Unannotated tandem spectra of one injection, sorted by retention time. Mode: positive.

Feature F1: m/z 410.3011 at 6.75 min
138.122 = 0.807
154.154 = 0.532
234.146 = 0.191
251.209 = 0.797
252.212 = 0.129
267.240 = 0.105
297.214 = 0.095
313.247 = 1.000
314.251 = 0.246
410.301 = 0.346

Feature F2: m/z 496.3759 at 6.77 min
154.117 = 0.634
155.120 = 0.087
171.144 = 1.000
172.148 = 0.139
188.139 = 0.102
204.135 = 0.080
308.221 = 0.104
325.247 = 0.342
351.206 = 0.102
352.209 = 0.092

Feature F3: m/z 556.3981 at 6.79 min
154.118 = 0.365
171.145 = 1.000
194.112 = 0.183
199.177 = 0.178
229.151 = 0.198
305.221 = 0.229
323.229 = 0.181
325.248 = 0.273
343.144 = 0.189
351.265 = 0.180

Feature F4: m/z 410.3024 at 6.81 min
138.122 = 0.599
154.154 = 0.567
199.177 = 0.205
220.144 = 0.158
236.161 = 0.297
251.209 = 0.859
252.213 = 0.258
313.247 = 1.000
314.249 = 0.179
410.302 = 0.396

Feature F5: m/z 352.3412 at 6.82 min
120.077 = 0.228
146.054 = 0.246
162.088 = 0.249
164.102 = 0.218
180.076 = 0.620
191.113 = 0.215
194.113 = 0.287
208.094 = 0.308
208.129 = 0.408
226.083 = 1.000

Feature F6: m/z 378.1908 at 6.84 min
155.101 = 0.109
186.108 = 0.088
190.083 = 0.079
220.093 = 0.079
251.070 = 0.086
270.241 = 0.197
276.118 = 0.080
286.139 = 0.122
295.193 = 0.137
376.202 = 1.000

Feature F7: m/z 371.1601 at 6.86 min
138.049 = 0.521
166.118 = 0.821
172.000 = 0.583
176.102 = 1.000
178.084 = 0.527
188.102 = 0.617
194.114 = 0.542
208.898 = 0.704
210.109 = 0.990
291.193 = 0.734

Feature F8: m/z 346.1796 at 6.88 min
155.102 = 0.177
189.099 = 0.133
191.114 = 0.396
205.129 = 0.302
227.197 = 0.161
232.109 = 1.000
233.112 = 0.251
235.105 = 0.122
240.229 = 0.318
346.179 = 0.296

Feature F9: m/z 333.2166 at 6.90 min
120.075 = 0.261
140.138 = 0.179
155.101 = 0.224
163.142 = 0.154
166.896 = 0.266
184.908 = 0.117
186.145 = 0.254
188.139 = 0.489
224.161 = 0.193
234.146 = 1.000

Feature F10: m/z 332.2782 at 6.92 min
121.096 = 0.521
123.111 = 0.477
135.112 = 0.582
139.106 = 0.510
155.101 = 1.000
169.118 = 0.632
186.145 = 0.754
188.139 = 0.486
234.146 = 0.523
261.218 = 0.568

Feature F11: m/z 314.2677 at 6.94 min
138.122 = 0.935
161.129 = 0.401
172.128 = 1.000
185.888 = 0.383
200.159 = 0.505
216.097 = 0.419
239.102 = 0.437
256.262 = 0.513
283.199 = 0.596
312.327 = 0.426

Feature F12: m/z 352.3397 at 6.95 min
162.086 = 0.489
190.081 = 0.133
192.098 = 1.000
194.078 = 0.095
194.112 = 0.138
205.130 = 0.172
207.098 = 0.100
208.131 = 0.104
212.124 = 0.118
219.171 = 0.156

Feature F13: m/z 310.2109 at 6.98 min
124.106 = 0.178
138.122 = 0.879
139.125 = 0.110
151.118 = 0.246
165.134 = 0.834
200.162 = 0.069
237.194 = 0.159
245.091 = 0.069
283.199 = 1.000
284.203 = 0.209

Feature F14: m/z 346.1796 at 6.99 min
170.112 = 0.080
186.088 = 0.105
194.938 = 0.129
204.933 = 0.156
232.110 = 1.000
233.112 = 0.179
236.126 = 0.096
240.099 = 0.076
240.230 = 0.147
346.179 = 0.857

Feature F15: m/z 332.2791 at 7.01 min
140.138 = 0.626
155.103 = 0.359
166.896 = 0.697
170.113 = 0.725
174.122 = 0.494
186.145 = 1.000
192.135 = 0.435
220.129 = 0.428
224.160 = 0.347
244.109 = 0.323

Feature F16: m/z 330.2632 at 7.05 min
135.111 = 1.000
145.097 = 0.675
149.092 = 0.812
151.106 = 0.596
155.102 = 0.879
164.868 = 0.717
167.140 = 0.579
179.139 = 0.679
186.145 = 0.733
218.117 = 0.862

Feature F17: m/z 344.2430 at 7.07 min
125.090 = 0.226
155.102 = 0.568
186.086 = 0.437
194.112 = 0.377
200.103 = 0.302
232.110 = 0.412
240.229 = 1.000
241.232 = 0.234
266.115 = 0.356
306.276 = 0.473

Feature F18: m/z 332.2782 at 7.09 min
121.095 = 0.412
135.111 = 0.245
140.138 = 0.320
155.102 = 0.436
169.118 = 0.347
183.133 = 0.260
186.145 = 1.000
203.102 = 0.247
245.103 = 0.334
261.219 = 0.280

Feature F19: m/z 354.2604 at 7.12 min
127.088 = 0.063
311.311 = 0.882
312.314 = 0.263
321.225 = 0.080
329.322 = 1.000
330.326 = 0.277
339.233 = 0.148
352.245 = 0.142
352.339 = 0.357
354.261 = 0.590

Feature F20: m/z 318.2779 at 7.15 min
203.139 = 0.130
219.171 = 1.000
220.174 = 0.155

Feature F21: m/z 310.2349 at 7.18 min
121.096 = 0.721
136.107 = 0.895
145.095 = 0.731
161.091 = 0.542
162.829 = 0.610
165.869 = 0.558
171.113 = 0.563
181.118 = 0.684
207.874 = 0.558
247.205 = 1.000

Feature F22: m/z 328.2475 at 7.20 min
121.095 = 0.289
137.092 = 0.190
140.138 = 0.383
141.085 = 0.202
147.112 = 0.152
149.090 = 0.168
155.101 = 0.180
172.130 = 0.164
186.144 = 1.000
277.211 = 0.193

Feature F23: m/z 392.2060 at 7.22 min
149.018 = 1.000
159.038 = 0.231
215.123 = 0.312
244.094 = 0.262
248.125 = 0.627
261.080 = 0.220
296.995 = 0.701
300.158 = 0.930
301.161 = 0.206
314.172 = 0.344

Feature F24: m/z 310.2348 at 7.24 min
121.097 = 0.648
123.076 = 0.587
147.112 = 0.812
151.106 = 0.896
157.097 = 0.878
161.127 = 0.629
163.106 = 0.770
179.139 = 0.751
200.160 = 0.681
262.122 = 1.000

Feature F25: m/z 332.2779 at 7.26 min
140.138 = 0.518
141.086 = 0.212
155.102 = 0.235
186.145 = 0.833
219.209 = 0.220
227.197 = 1.000
243.208 = 0.219
251.234 = 0.329
261.219 = 0.511
307.199 = 0.451

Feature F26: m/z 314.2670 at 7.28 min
154.154 = 0.336
155.101 = 0.086
186.087 = 0.067
194.113 = 0.063
200.161 = 0.621
203.139 = 0.107
214.003 = 0.093
219.170 = 1.000
256.262 = 0.118
267.129 = 0.079

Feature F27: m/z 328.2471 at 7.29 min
133.097 = 0.145
135.112 = 0.235
139.106 = 0.160
149.090 = 0.148
151.107 = 0.158
154.119 = 0.207
165.086 = 0.194
179.138 = 0.168
227.197 = 1.000
314.268 = 0.146

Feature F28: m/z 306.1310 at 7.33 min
132.935 = 0.344
138.123 = 0.705
158.092 = 0.586
165.133 = 0.956
172.857 = 0.530
176.927 = 0.319
194.936 = 0.334
213.051 = 1.000
283.199 = 0.724
303.281 = 0.359

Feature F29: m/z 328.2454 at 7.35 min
121.096 = 0.883
125.090 = 1.000
133.095 = 0.847
135.075 = 0.659
151.106 = 0.916
165.086 = 0.770
167.101 = 0.656
169.118 = 0.679
279.092 = 0.864
280.094 = 0.997

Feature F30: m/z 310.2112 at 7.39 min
124.107 = 0.233
138.123 = 0.550
147.111 = 0.090
151.119 = 0.663
154.154 = 0.108
165.134 = 1.000
166.137 = 0.120
200.161 = 0.115
283.200 = 0.767
284.203 = 0.163

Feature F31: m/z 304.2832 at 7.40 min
148.930 = 0.586
158.925 = 0.467
166.941 = 0.640
180.096 = 0.449
190.867 = 0.636
194.934 = 0.800
200.864 = 0.658
242.243 = 1.000
278.173 = 0.444
291.196 = 0.609

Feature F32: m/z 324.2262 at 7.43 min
119.080 = 0.051
131.080 = 0.053
133.096 = 0.054
138.122 = 0.772
163.107 = 0.066
165.134 = 0.506
251.209 = 0.101
279.093 = 0.047
297.215 = 1.000
298.219 = 0.122

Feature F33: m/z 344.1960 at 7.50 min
124.107 = 0.097
151.118 = 0.308
188.139 = 0.105
200.160 = 0.078
234.147 = 0.111
240.229 = 1.000
241.233 = 0.162
308.293 = 0.226
309.296 = 0.078
317.184 = 0.132

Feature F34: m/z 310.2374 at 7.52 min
179.102 = 0.146
261.219 = 0.133
275.198 = 0.170
277.215 = 1.000
278.218 = 0.149
279.230 = 0.135
293.209 = 0.246
294.241 = 0.150
295.225 = 0.655
296.228 = 0.124

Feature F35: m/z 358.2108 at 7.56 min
121.097 = 0.093
138.123 = 0.821
139.125 = 0.156
154.118 = 0.088
165.134 = 0.844
166.137 = 0.087
261.219 = 0.073
285.194 = 0.091
331.200 = 1.000
332.203 = 0.220

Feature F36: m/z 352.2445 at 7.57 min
236.123 = 0.093
275.198 = 0.068
292.226 = 0.073
309.295 = 0.098
311.311 = 0.863
312.314 = 0.207
329.322 = 1.000
330.325 = 0.238
350.229 = 0.180
352.245 = 0.426

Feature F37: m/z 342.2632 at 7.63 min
135.075 = 0.108
135.110 = 0.127
137.090 = 0.098
154.155 = 0.292
155.103 = 0.196
172.128 = 0.122
200.160 = 1.000
226.251 = 0.160
240.229 = 0.603
241.233 = 0.178

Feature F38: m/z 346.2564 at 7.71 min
155.101 = 0.557
170.113 = 0.326
172.129 = 0.421
200.160 = 0.455
240.230 = 1.000
261.218 = 0.460
279.230 = 0.364
293.208 = 0.340
325.255 = 0.647
325.290 = 0.318

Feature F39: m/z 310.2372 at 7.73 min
275.198 = 0.672
277.214 = 1.000
278.217 = 0.224
279.230 = 0.272
292.225 = 0.447
293.209 = 0.912
294.213 = 0.224
294.242 = 0.169
295.225 = 0.716
296.228 = 0.162

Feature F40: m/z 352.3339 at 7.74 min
127.088 = 0.307
138.049 = 0.413
152.101 = 0.400
155.101 = 0.502
164.053 = 0.705
194.113 = 1.000
219.109 = 0.311
236.118 = 0.435
290.113 = 0.384
328.173 = 0.368

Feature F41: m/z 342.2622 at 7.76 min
119.082 = 0.323
133.097 = 0.364
135.112 = 0.419
145.096 = 0.394
147.111 = 0.336
155.101 = 0.450
159.113 = 0.400
200.159 = 0.540
240.230 = 1.000
261.219 = 0.452

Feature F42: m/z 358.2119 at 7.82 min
138.123 = 0.700
139.125 = 0.064
149.092 = 0.056
165.134 = 1.000
166.136 = 0.130
169.118 = 0.063
275.198 = 0.054
293.208 = 0.085
331.200 = 0.637
332.203 = 0.131

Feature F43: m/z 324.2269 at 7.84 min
138.123 = 0.534
140.139 = 0.135
145.096 = 0.079
149.090 = 0.085
161.127 = 0.072
165.134 = 1.000
166.138 = 0.208
167.148 = 0.087
297.215 = 0.638
298.220 = 0.110

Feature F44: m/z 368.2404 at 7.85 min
151.092 = 0.205
182.093 = 0.288
194.111 = 0.287
206.110 = 0.232
222.059 = 1.000
250.129 = 0.306
253.993 = 0.201
268.262 = 0.438
308.292 = 0.203
341.186 = 0.897

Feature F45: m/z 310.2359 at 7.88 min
121.097 = 0.499
133.096 = 0.381
135.111 = 0.445
145.095 = 0.435
149.091 = 0.576
165.123 = 0.609
179.138 = 0.626
200.160 = 0.400
209.114 = 1.000
247.203 = 0.537

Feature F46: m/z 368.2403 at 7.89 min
164.054 = 0.515
182.091 = 0.520
194.112 = 0.429
206.112 = 0.399
222.061 = 0.981
250.130 = 0.803
268.261 = 0.456
278.123 = 0.355
308.293 = 0.464
341.187 = 1.000

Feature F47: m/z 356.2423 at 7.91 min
140.139 = 0.626
147.112 = 0.768
149.127 = 1.000
165.134 = 0.752
195.098 = 0.606
275.198 = 0.807
293.207 = 0.649
307.142 = 0.894
325.154 = 0.838
331.202 = 0.666

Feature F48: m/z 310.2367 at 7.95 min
119.081 = 0.487
137.091 = 0.549
147.112 = 0.606
165.122 = 0.600
193.155 = 1.000
195.134 = 0.493
247.203 = 0.597
275.198 = 0.472
277.216 = 0.534
293.210 = 0.833

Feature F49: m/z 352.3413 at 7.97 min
121.097 = 0.445
123.076 = 0.418
136.069 = 0.443
147.112 = 0.473
155.103 = 0.502
163.108 = 0.560
247.203 = 0.470
262.144 = 0.488
275.200 = 0.682
293.210 = 1.000

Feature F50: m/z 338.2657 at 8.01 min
145.096 = 0.247
151.109 = 0.272
153.086 = 0.313
161.128 = 0.272
240.229 = 0.792
254.867 = 0.292
261.217 = 0.247
335.309 = 0.258
336.251 = 0.477
338.265 = 1.000

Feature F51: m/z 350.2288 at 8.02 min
121.098 = 0.103
172.857 = 0.133
190.869 = 0.079
192.134 = 0.184
194.112 = 0.098
203.860 = 0.087
217.193 = 0.099
220.127 = 0.121
248.123 = 1.000
278.175 = 0.091

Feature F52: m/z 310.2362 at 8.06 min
121.096 = 0.556
133.096 = 0.678
135.111 = 1.000
145.096 = 0.572
147.111 = 0.526
149.090 = 0.554
149.127 = 0.680
165.123 = 0.764
179.138 = 0.639
193.154 = 0.524

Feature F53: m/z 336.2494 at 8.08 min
155.101 = 0.354
165.063 = 0.334
190.079 = 0.383
220.127 = 0.778
273.874 = 0.357
279.131 = 0.473
290.207 = 0.366
307.201 = 0.984
334.235 = 0.469
336.249 = 1.000

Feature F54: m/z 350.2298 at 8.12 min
172.856 = 0.981
180.094 = 0.668
192.095 = 0.668
194.110 = 1.000
205.118 = 0.948
206.113 = 0.900
234.108 = 0.702
236.123 = 0.763
248.124 = 0.792
250.139 = 0.673

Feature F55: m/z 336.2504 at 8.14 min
165.061 = 0.021
270.277 = 0.026
284.293 = 1.000
285.296 = 0.535
286.300 = 0.068
314.305 = 0.035
315.308 = 0.040
332.315 = 0.106
333.318 = 0.083
336.250 = 0.020

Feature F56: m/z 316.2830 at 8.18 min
133.096 = 0.437
135.111 = 0.524
147.112 = 0.456
155.101 = 0.580
155.138 = 0.336
161.128 = 0.332
219.171 = 0.369
254.282 = 0.401
255.230 = 0.859
298.310 = 1.000

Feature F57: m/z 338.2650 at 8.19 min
135.112 = 0.552
149.093 = 0.455
165.123 = 0.595
219.855 = 0.459
240.228 = 1.000
259.167 = 0.899
261.217 = 0.509
282.277 = 0.828
300.192 = 0.469
336.248 = 0.760

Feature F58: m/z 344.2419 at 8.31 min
125.091 = 0.417
133.096 = 0.304
141.086 = 0.585
149.091 = 0.288
155.101 = 0.566
170.113 = 0.304
172.856 = 0.314
240.229 = 1.000
241.233 = 0.309
255.231 = 0.352

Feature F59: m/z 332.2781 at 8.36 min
149.091 = 0.223
159.015 = 0.269
172.857 = 0.218
179.139 = 0.242
228.099 = 0.830
277.836 = 0.204
284.163 = 1.000
284.294 = 0.411
285.166 = 0.200
293.148 = 0.222

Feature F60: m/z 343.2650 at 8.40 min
123.075 = 0.106
139.071 = 0.312
149.091 = 0.095
149.127 = 0.094
155.102 = 0.126
156.097 = 0.201
163.107 = 0.118
240.229 = 0.379
296.293 = 1.000
297.296 = 0.181

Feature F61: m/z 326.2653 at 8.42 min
121.098 = 0.607
135.112 = 0.496
147.113 = 0.527
151.106 = 1.000
167.102 = 0.502
179.139 = 0.885
193.155 = 0.630
194.114 = 0.632
247.202 = 0.484
282.278 = 0.778

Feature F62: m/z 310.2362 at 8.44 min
155.101 = 0.197
159.016 = 0.299
163.107 = 0.477
165.086 = 0.198
165.123 = 0.453
179.102 = 0.237
181.118 = 0.398
247.202 = 1.000
248.205 = 0.231
275.199 = 0.304

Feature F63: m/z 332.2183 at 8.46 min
155.102 = 0.331
172.129 = 0.122
277.214 = 0.337
278.217 = 0.153
279.229 = 0.170
294.240 = 0.156
295.224 = 0.101
330.202 = 0.122
330.300 = 0.124
332.218 = 1.000

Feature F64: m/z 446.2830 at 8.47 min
118.082 = 0.076
290.205 = 0.085
327.063 = 0.138
351.184 = 0.098
354.219 = 0.817
355.221 = 0.135
356.215 = 0.253
361.042 = 0.083
369.298 = 0.077
446.283 = 1.000

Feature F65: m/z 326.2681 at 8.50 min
119.081 = 0.929
133.096 = 1.000
137.091 = 0.677
147.112 = 0.661
151.107 = 0.619
161.128 = 0.863
165.124 = 0.762
167.056 = 0.649
169.118 = 0.613
179.139 = 0.720

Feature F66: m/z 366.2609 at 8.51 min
135.111 = 0.144
194.110 = 0.677
226.045 = 0.195
244.788 = 0.228
268.260 = 0.334
273.157 = 0.182
318.238 = 0.148
320.254 = 1.000
321.259 = 0.187
324.325 = 0.299

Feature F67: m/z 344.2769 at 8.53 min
133.097 = 0.510
135.112 = 0.340
147.112 = 0.462
149.127 = 0.409
155.102 = 0.484
161.127 = 0.558
163.143 = 0.468
175.144 = 0.391
240.229 = 1.000
245.225 = 0.442

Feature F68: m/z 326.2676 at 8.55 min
119.081 = 0.679
121.097 = 0.768
123.111 = 0.594
133.095 = 0.926
147.112 = 0.827
149.127 = 1.000
161.127 = 0.942
165.123 = 0.809
179.139 = 0.729
247.203 = 0.674

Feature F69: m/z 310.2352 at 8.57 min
131.080 = 0.055
145.096 = 0.061
149.091 = 0.199
163.107 = 0.049
179.139 = 0.127
191.101 = 0.040
229.192 = 0.052
247.203 = 1.000
248.206 = 0.210
275.199 = 0.070

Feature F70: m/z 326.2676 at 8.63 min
133.095 = 1.000
139.070 = 0.581
147.112 = 0.888
149.127 = 0.639
151.107 = 0.651
161.127 = 0.681
162.828 = 0.718
165.123 = 0.693
179.139 = 0.886
245.224 = 0.614

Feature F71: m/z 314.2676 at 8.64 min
121.096 = 0.500
135.112 = 0.348
159.016 = 0.454
169.117 = 0.458
183.133 = 0.531
219.170 = 0.370
247.203 = 1.000
248.205 = 0.907
255.229 = 0.894
277.215 = 0.311

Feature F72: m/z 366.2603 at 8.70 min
154.997 = 0.034
194.111 = 0.053
208.997 = 0.023
244.155 = 0.033
268.262 = 0.084
318.235 = 0.025
320.255 = 1.000
321.257 = 0.327
324.325 = 0.124
366.261 = 0.155

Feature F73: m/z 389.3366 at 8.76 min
133.096 = 0.360
147.112 = 0.417
149.019 = 0.667
175.143 = 0.484
245.224 = 1.000
263.235 = 0.899
264.239 = 0.301
280.261 = 0.577
283.261 = 0.855
387.270 = 0.436

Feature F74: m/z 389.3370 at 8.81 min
149.020 = 0.095
161.128 = 0.106
180.977 = 0.095
194.113 = 0.092
245.223 = 0.262
263.234 = 0.095
280.261 = 0.079
283.261 = 1.000
284.264 = 0.148
326.309 = 0.072

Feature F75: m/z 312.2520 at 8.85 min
121.096 = 0.186
135.076 = 0.218
149.092 = 0.226
151.107 = 0.162
169.118 = 0.252
179.138 = 0.368
193.155 = 0.219
247.203 = 1.000
248.207 = 0.251
255.230 = 0.220

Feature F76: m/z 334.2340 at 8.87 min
133.096 = 0.023
136.106 = 0.029
182.879 = 0.024
206.111 = 0.029
220.126 = 0.037
240.266 = 1.000
241.270 = 0.219
277.836 = 0.030
332.215 = 0.029
332.330 = 0.334

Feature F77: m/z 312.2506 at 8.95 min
149.091 = 0.237
155.102 = 0.262
159.016 = 0.202
161.128 = 0.207
183.133 = 0.266
193.154 = 0.494
247.203 = 1.000
248.207 = 0.288
255.230 = 0.271
293.210 = 0.193

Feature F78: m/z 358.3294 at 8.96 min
148.930 = 0.280
159.112 = 0.257
173.128 = 0.293
243.209 = 0.306
261.219 = 0.278
275.197 = 0.248
277.213 = 0.272
293.211 = 0.302
297.275 = 1.000
324.363 = 0.316

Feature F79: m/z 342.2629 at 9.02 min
121.096 = 0.493
133.095 = 0.453
135.112 = 0.757
147.111 = 0.424
163.143 = 0.536
169.117 = 0.380
240.230 = 0.468
243.209 = 0.432
261.219 = 0.636
283.261 = 1.000

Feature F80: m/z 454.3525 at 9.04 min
154.996 = 0.330
155.102 = 1.000
169.014 = 0.332
225.040 = 0.323
226.051 = 0.377
245.224 = 0.413
261.217 = 0.352
280.260 = 0.355
333.174 = 0.347
452.481 = 0.322

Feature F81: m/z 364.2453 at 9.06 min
194.110 = 0.063
283.260 = 0.024
318.238 = 0.160
319.241 = 0.033
320.255 = 0.107
321.258 = 0.022
324.324 = 1.000
362.337 = 0.023
364.245 = 0.075

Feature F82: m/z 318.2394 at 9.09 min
135.111 = 0.276
140.982 = 0.275
172.858 = 0.311
219.169 = 0.654
233.854 = 0.263
255.229 = 0.709
256.234 = 0.231
270.241 = 1.000
271.244 = 0.374
318.240 = 0.299

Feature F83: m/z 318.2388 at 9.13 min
121.096 = 0.607
133.096 = 0.312
149.092 = 0.521
161.128 = 0.546
219.170 = 0.703
255.229 = 1.000
256.262 = 0.316
270.239 = 0.454
287.171 = 0.303
318.241 = 0.308

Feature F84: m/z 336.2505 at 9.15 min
165.122 = 0.024
220.127 = 1.000
221.130 = 0.114
234.143 = 0.100
278.245 = 0.030
295.273 = 0.028

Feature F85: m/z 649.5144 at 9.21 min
220.127 = 0.879
221.130 = 0.092
296.256 = 0.097
318.239 = 0.600
319.242 = 0.127
332.218 = 0.068
334.233 = 0.183
336.250 = 1.000
337.252 = 0.183
350.229 = 0.087

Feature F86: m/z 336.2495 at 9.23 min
154.118 = 0.037
169.118 = 0.054
220.127 = 1.000
221.130 = 0.122
234.142 = 0.038
277.263 = 0.039
278.246 = 0.114
279.249 = 0.031
295.273 = 0.146
296.279 = 0.033

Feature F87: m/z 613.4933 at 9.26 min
263.235 = 0.023
279.230 = 0.111
280.232 = 0.047
282.277 = 0.029
296.256 = 0.103
297.259 = 0.039
318.239 = 1.000
319.242 = 0.200
372.346 = 0.024

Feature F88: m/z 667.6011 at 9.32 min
311.293 = 0.124
312.296 = 0.026
318.239 = 0.036
328.320 = 0.029
372.347 = 1.000
373.350 = 0.244
374.353 = 0.033

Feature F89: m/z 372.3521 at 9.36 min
283.261 = 0.055
311.293 = 1.000
312.296 = 0.222
324.325 = 0.103
325.329 = 0.021

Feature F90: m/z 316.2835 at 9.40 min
116.065 = 0.033
121.096 = 0.034
135.112 = 0.031
154.997 = 0.029
219.171 = 0.073
254.245 = 0.043
255.230 = 1.000
256.233 = 0.196
298.272 = 0.357
299.275 = 0.075

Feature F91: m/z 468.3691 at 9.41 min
169.997 = 0.319
170.113 = 0.728
172.129 = 0.478
227.197 = 0.403
245.224 = 0.580
263.234 = 0.817
277.213 = 0.389
280.262 = 0.301
282.278 = 1.000
356.279 = 0.355

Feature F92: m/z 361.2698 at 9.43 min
121.096 = 0.568
133.096 = 0.542
142.116 = 0.377
161.126 = 0.387
170.008 = 0.384
194.110 = 0.410
261.218 = 0.430
318.240 = 0.936
320.256 = 0.723
358.346 = 1.000

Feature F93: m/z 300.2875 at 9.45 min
119.080 = 0.281
121.096 = 0.707
135.111 = 1.000
149.128 = 0.415
167.138 = 0.292
169.118 = 0.356
183.133 = 0.448
212.234 = 0.339
240.266 = 0.654
298.344 = 0.415

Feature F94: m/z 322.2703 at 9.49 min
119.080 = 0.277
133.096 = 0.406
137.090 = 0.415
147.112 = 0.727
155.989 = 0.354
161.128 = 0.347
175.144 = 0.386
186.218 = 1.000
215.886 = 0.640
219.171 = 0.469

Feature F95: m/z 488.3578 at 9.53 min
170.113 = 0.065
194.111 = 0.074
210.107 = 0.050
245.222 = 0.046
277.216 = 0.074
280.261 = 0.067
282.276 = 0.066
318.239 = 1.000
319.242 = 0.265
349.169 = 0.102

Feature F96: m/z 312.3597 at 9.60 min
133.096 = 0.125
135.111 = 0.123
147.111 = 0.092
155.101 = 0.156
163.107 = 0.140
165.123 = 0.086
169.117 = 0.091
247.203 = 0.365
255.229 = 0.330
312.361 = 1.000

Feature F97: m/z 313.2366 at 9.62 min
149.091 = 0.199
155.101 = 0.193
163.107 = 0.185
179.139 = 0.186
183.135 = 0.186
247.203 = 1.000
248.206 = 0.223
255.230 = 0.650
275.198 = 0.276
293.210 = 0.207

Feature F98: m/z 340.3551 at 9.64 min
121.096 = 0.068
133.095 = 0.093
135.112 = 0.067
149.128 = 0.083
159.112 = 0.054
161.127 = 0.057
163.070 = 0.067
240.228 = 0.140
283.262 = 0.067
340.356 = 1.000

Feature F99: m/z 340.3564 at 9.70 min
121.096 = 0.053
135.111 = 0.071
155.101 = 0.047
161.128 = 0.059
219.207 = 0.053
220.128 = 0.052
240.230 = 0.104
261.218 = 0.056
283.263 = 0.058
340.356 = 1.000

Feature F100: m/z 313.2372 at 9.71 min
133.096 = 0.207
155.101 = 0.373
159.111 = 0.214
163.108 = 0.197
169.118 = 1.000
181.117 = 0.197
247.203 = 1.000
248.205 = 0.213
255.230 = 0.479
275.197 = 0.214

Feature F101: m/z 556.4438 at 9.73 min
133.081 = 0.804
177.108 = 1.000
194.110 = 0.256
221.134 = 0.375
280.262 = 0.250
311.293 = 0.413
318.238 = 0.631
369.226 = 0.392
371.227 = 0.556
383.242 = 0.265

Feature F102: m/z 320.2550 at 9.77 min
121.095 = 0.265
172.130 = 0.184
172.857 = 0.310
208.940 = 0.208
219.171 = 1.000
235.044 = 0.237
255.229 = 0.320
256.234 = 0.232
318.239 = 0.448
318.315 = 0.204

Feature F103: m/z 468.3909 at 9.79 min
133.080 = 0.843
155.101 = 0.421
170.113 = 1.000
177.107 = 0.391
245.222 = 0.269
263.234 = 0.345
280.261 = 0.339
283.173 = 0.574
311.293 = 0.498
368.352 = 0.566

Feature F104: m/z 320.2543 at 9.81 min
155.102 = 0.492
155.990 = 0.441
157.986 = 0.481
161.128 = 0.371
172.128 = 0.452
190.930 = 0.487
200.872 = 0.395
219.172 = 1.000
255.230 = 0.930
318.238 = 0.594

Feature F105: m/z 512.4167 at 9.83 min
133.081 = 0.336
177.107 = 0.246
215.973 = 0.217
238.102 = 0.315
245.223 = 0.180
269.301 = 0.181
280.261 = 0.327
327.200 = 0.301
508.546 = 1.000
509.550 = 0.629

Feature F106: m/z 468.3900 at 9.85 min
133.081 = 0.531
155.102 = 0.826
170.113 = 1.000
172.128 = 0.478
177.107 = 0.346
263.234 = 0.298
279.230 = 0.398
280.263 = 0.275
283.173 = 0.496
296.256 = 0.360

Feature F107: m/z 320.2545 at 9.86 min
135.922 = 0.365
159.110 = 0.365
183.998 = 0.417
185.888 = 0.354
190.868 = 0.347
219.172 = 1.000
255.231 = 0.711
301.146 = 0.509
318.240 = 0.617
318.314 = 0.554

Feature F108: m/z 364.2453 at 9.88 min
129.013 = 0.219
170.113 = 0.157
194.111 = 0.204
280.148 = 0.145
318.239 = 0.424
320.254 = 1.000
321.257 = 0.193
322.203 = 0.129
324.323 = 0.568
364.247 = 0.234

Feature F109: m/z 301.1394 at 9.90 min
133.095 = 0.935
161.128 = 0.825
169.118 = 0.719
170.121 = 0.873
172.856 = 0.712
189.860 = 1.000
199.856 = 0.712
207.870 = 0.671
212.233 = 0.870
245.224 = 0.630

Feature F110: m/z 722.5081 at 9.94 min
133.081 = 0.378
165.085 = 0.204
177.107 = 0.275
247.202 = 0.778
273.220 = 0.166
291.229 = 1.000
292.233 = 0.352
318.238 = 0.231
366.260 = 0.178
395.279 = 0.181

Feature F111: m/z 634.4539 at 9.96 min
133.081 = 0.173
165.086 = 0.082
177.108 = 0.151
247.202 = 0.350
291.230 = 0.600
292.232 = 0.134
318.238 = 1.000
319.242 = 0.198
320.254 = 0.122
336.250 = 0.112

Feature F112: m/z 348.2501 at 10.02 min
137.102 = 0.157
227.198 = 0.307
236.122 = 0.206
245.060 = 0.290
247.075 = 1.000
265.084 = 0.227
283.259 = 0.149
291.066 = 0.840
302.243 = 0.262
309.078 = 0.248

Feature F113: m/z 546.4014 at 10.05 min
133.080 = 0.257
165.086 = 0.375
177.107 = 0.201
209.114 = 0.235
247.202 = 0.688
248.205 = 0.163
291.230 = 1.000
292.233 = 0.199
302.244 = 0.134
403.233 = 0.082

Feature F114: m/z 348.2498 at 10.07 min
121.095 = 0.234
137.102 = 0.312
147.111 = 0.281
161.127 = 0.221
227.197 = 0.371
245.060 = 0.379
247.074 = 1.000
283.264 = 0.247
291.066 = 0.861
302.244 = 0.570

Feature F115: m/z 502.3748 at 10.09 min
133.080 = 0.100
165.086 = 0.176
209.114 = 0.087
228.229 = 0.079
239.234 = 0.088
247.202 = 0.302
256.261 = 0.115
266.282 = 0.372
268.297 = 1.000
291.230 = 0.337

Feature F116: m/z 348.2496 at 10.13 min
137.101 = 0.576
141.121 = 0.371
175.144 = 0.369
194.111 = 0.579
227.196 = 0.599
236.123 = 0.750
247.076 = 1.000
248.123 = 0.715
291.065 = 0.770
302.242 = 0.950

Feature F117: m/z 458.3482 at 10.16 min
121.059 = 0.379
133.080 = 0.512
165.086 = 0.664
209.113 = 0.236
228.228 = 0.662
247.203 = 1.000
248.207 = 0.234
291.228 = 0.625
315.180 = 0.270
318.239 = 0.226

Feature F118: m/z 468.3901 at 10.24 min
133.080 = 1.000
170.113 = 0.405
177.107 = 0.666
195.118 = 0.182
227.198 = 0.198
239.145 = 0.278
263.234 = 0.139
270.242 = 0.194
280.262 = 0.119
283.173 = 0.673

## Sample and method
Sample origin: Aspergillus niger
MS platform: impact II
Study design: Aspergillus niger ATCC 1015 was grown in three different media (YPD, AF6 and EG:JM) to compare its metabolite profiles.
Strain: ATCC 1015
Medium: YPD
Project: Aspergillus niger ATCC 1015 in different media
